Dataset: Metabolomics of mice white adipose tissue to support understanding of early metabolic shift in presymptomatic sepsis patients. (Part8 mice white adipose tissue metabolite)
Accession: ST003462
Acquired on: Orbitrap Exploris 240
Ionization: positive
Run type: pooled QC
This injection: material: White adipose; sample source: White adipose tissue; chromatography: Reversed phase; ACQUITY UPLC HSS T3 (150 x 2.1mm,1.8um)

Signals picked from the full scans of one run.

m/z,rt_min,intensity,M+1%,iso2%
86.096,7.10,1.1e5,-,-
705.477,7.10,1.1e5,-,-
278.888,7.10,9.8e4,-,-
158.096,7.10,9.2e4,-,-
511.328,7.12,7.7e5,52,-
285.131,7.12,5.5e5,-,-
245.138,7.12,5.5e5,-,-
656.373,7.12,2.3e5,-,-
819.963,7.12,2.2e5,92,-
820.214,7.12,1.9e5,-,-
670.580,7.12,1.9e5,-,-
207.099,7.12,1.8e5,-,-
386.275,7.12,1.5e5,-,-
772.421,7.12,9.7e4,-,-
287.148,7.12,8.8e4,-,-
333.300,7.12,7.8e4,-,-
159.982,7.12,7.4e4,-,-
432.281,7.12,7.3e4,-,-
533.341,7.13,7.8e5,52,-
481.400,7.13,5.0e5,-,-
184.133,7.13,3.3e5,-,-
306.155,7.13,2.5e5,-,-
698.907,7.13,2.4e5,-,-
777.019,7.13,1.2e5,-,-
229.107,7.13,1.2e5,-,-
344.228,7.13,9.3e4,-,-
380.252,7.13,9.2e4,-,-
239.127,7.13,6.9e4,-,-
280.238,7.14,5.4e5,-,-
301.162,7.14,5.0e5,-,-
564.615,7.14,2.7e5,-,-
940.073,7.14,1.6e5,-,-
149.096,7.14,1.1e5,-,-
83.060,7.14,7.6e4,-,-
555.354,7.15,7.2e5,65,-
229.143,7.15,5.5e5,-,-
366.176,7.15,4.7e5,-,-
335.134,7.15,4.5e5,-,-
373.090,7.15,4.5e5,-,-
845.918,7.15,3.9e5,-,-
269.136,7.15,2.2e5,-,-
128.107,7.15,2.0e5,-,-
246.170,7.15,1.1e5,-,-
205.988,7.15,1.0e5,-,-
111.080,7.15,8.1e4,-,-
819.063,7.16,3.5e5,-,-
756.878,7.16,3.1e5,-,-
241.141,7.16,2.9e5,-,-
186.149,7.16,2.2e5,-,-
168.138,7.16,2.1e5,-,-
113.096,7.16,1.3e5,-,-
97.065,7.16,1.2e5,-,-
227.175,7.16,1.1e5,-,-
321.131,7.17,7.8e5,-,-
577.367,7.17,6.7e5,43,-
107.085,7.17,4.1e5,-,-
358.270,7.17,3.5e5,-,-
819.264,7.17,3.2e5,-,-
149.023,7.17,2.4e5,-,-
299.149,7.17,2.1e5,-,-
314.850,7.17,1.9e5,-,-
137.096,7.17,1.7e5,-,-
187.133,7.17,1.3e5,-,-
135.080,7.17,1.3e5,-,-
119.085,7.17,1.1e5,-,-
146.081,7.17,9.2e4,-,-
283.175,7.17,8.4e4,-,-
850.448,7.17,7.9e4,-,-
599.380,7.18,5.1e5,56,-
223.130,7.18,4.6e5,-,-
378.239,7.18,2.7e5,-,-
163.075,7.18,2.5e5,-,-
81.070,7.18,1.6e5,-,-
665.357,7.18,1.5e5,-,-
173.961,7.18,1.2e5,-,-
172.152,7.18,1.0e5,-,-
191.104,7.18,9.4e4,-,-
432.281,7.18,8.4e4,-,-
109.065,7.18,8.1e4,-,-
392.255,7.19,4.8e5,-,-
542.812,7.19,4.7e5,-,-
842.970,7.19,4.1e5,-,-
621.393,7.19,3.9e5,65,-
414.237,7.19,1.1e5,-,-
139.075,7.19,8.0e4,-,-
228.150,7.20,3.3e5,-,-
843.223,7.20,3.2e5,-,-
87.080,7.20,1.5e5,-,-
99.080,7.20,1.2e5,-,-
223.118,7.20,1.1e5,-,-
85.065,7.20,1.1e5,-,-
245.100,7.20,1.1e5,-,-
146.118,7.20,9.9e4,-,-
257.137,7.20,8.8e4,-,-
273.167,7.21,5.0e5,-,-
643.406,7.21,3.1e5,74,-
117.091,7.21,2.8e5,-,-
434.275,7.21,2.8e5,-,-
207.159,7.21,2.6e5,-,-
215.128,7.21,1.5e5,-,-
